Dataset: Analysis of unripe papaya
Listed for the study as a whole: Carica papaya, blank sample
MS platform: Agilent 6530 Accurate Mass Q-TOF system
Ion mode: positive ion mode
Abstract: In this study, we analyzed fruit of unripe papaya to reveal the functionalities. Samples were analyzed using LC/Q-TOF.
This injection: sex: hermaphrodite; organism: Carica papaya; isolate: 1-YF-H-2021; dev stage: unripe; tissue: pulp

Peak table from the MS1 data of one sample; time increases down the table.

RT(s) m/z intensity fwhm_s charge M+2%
125 115.088 2.8e3 3 - -
125 649.259 2.5e3 5 - -
125 275.996 1.7e3 9 - -
125 465.062 1.6e3 5 - -
125 497.130 1.5e3 3 - -
125 479.042 1.4e3 2 - -
126 415.051 4.0e3 4 - -
126 298.133 2.7e3 3 - -
126 492.188 2.0e3 5 - -
126 209.125 2.0e3 6 - -
126 292.100 2.0e3 2 - -
126 135.076 1.5e3 4 - -
126 462.071 1.5e3 2 - -
126 186.970 1.3e3 5 - -
126 155.019 3.5e3 9 - -
126 649.269 2.8e3 3 - -
126 199.025 2.0e3 2 - -
126 410.053 1.7e3 4 - -
126 216.978 1.6e3 7 - -
126 511.097 1.3e3 2 - -
126 185.040 1.3e3 3 - -
126 261.108 2.8e3 4 - -
126 482.087 2.6e3 3 - -
126 216.982 1.7e3 7 - -
126 446.100 1.6e3 5 - -
126 340.164 1.4e3 2 - -
126 234.990 2.9e3 3 - -
126 265.105 2.8e3 7 - -
126 221.028 1.7e3 2 - -
126 324.012 1.6e3 1 - -
126 377.133 1.5e3 3 - -
126 398.987 1.4e3 1 - -
127 483.071 2.7e3 9 - -
127 599.279 2.5e3 5 - -
127 240.071 1.5e3 5 - -
127 330.136 2.7e3 7 - -
127 599.270 2.5e3 3 1 -
127 445.079 1.8e3 6 - -
127 275.066 1.4e3 1 - -
127 182.096 1.3e3 2 - -
127 233.050 1.3e3 3 - -
127 205.082 3.7e3 1 - -
127 234.990 2.2e3 7 - -
128 250.047 1.3e3 3 - -
128 184.063 3.4e3 6 - -
128 238.035 3.1e3 2 - -
128 513.028 3.0e3 10 - -
128 411.084 1.6e3 2 - -
128 189.120 1.6e3 4 - -
128 305.080 1.4e3 8 - -
128 308.152 2.7e3 1 - -
128 219.097 2.7e3 2 - -
128 410.166 2.1e3 5 - -
128 124.036 1.8e3 6 - -
128 158.970 1.6e3 4 - -
128 186.969 1.4e3 6 - -
128 511.089 1.3e3 3 - -
128 497.050 3.2e3 8 - -
128 445.073 1.6e3 3 - -
128 159.058 1.3e3 2 - -
129 238.039 3.1e3 7 - -
129 415.062 2.3e3 2 - -
129 312.074 1.9e3 3 - -
129 398.988 1.9e3 2 - -
129 124.032 1.7e3 4 - -
129 200.543 1.6e3 4 - -
129 168.059 1.6e3 5 - -
129 314.110 1.4e3 3 - -
129 211.072 1.4e3 3 - -
129 191.040 4.1e3 10 - -
129 256.082 4.0e3 8 - -
129 183.552 2.7e3 7 - -
129 482.078 2.5e3 9 - -
129 304.082 2.0e3 9 - -
129 238.090 1.8e3 4 - -
129 332.963 3.1e3 11 - -
129 129.053 3.1e3 6 - -
129 219.093 2.9e3 4 - -
129 206.100 2.5e3 6 - -
129 87.052 2.5e3 5 - -
129 323.111 2.5e3 1 - -
129 410.161 2.4e3 3 - -
129 343.118 2.0e3 4 - -
129 506.168 1.6e3 6 - -
129 153.036 1.3e3 6 - -
129 73.029 2.2e3 16 - -
129 215.048 2.1e3 5 - -
129 221.025 1.3e3 1 - -
130 207.055 3.8e3 6 - -
130 184.067 3.1e3 6 - -
130 203.050 3.8e3 5 - -
130 314.105 1.8e3 4 - -
130 400.087 1.5e3 2 - -
130 289.134 4.0e3 4 - -
130 114.054 3.7e3 6 - -
130 263.157 3.6e3 4 - -
130 178.105 2.4e3 5 - -
130 271.087 1.6e3 2 - -
131 128.069 4.1e3 4 - -
131 348.073 2.1e3 2 - -
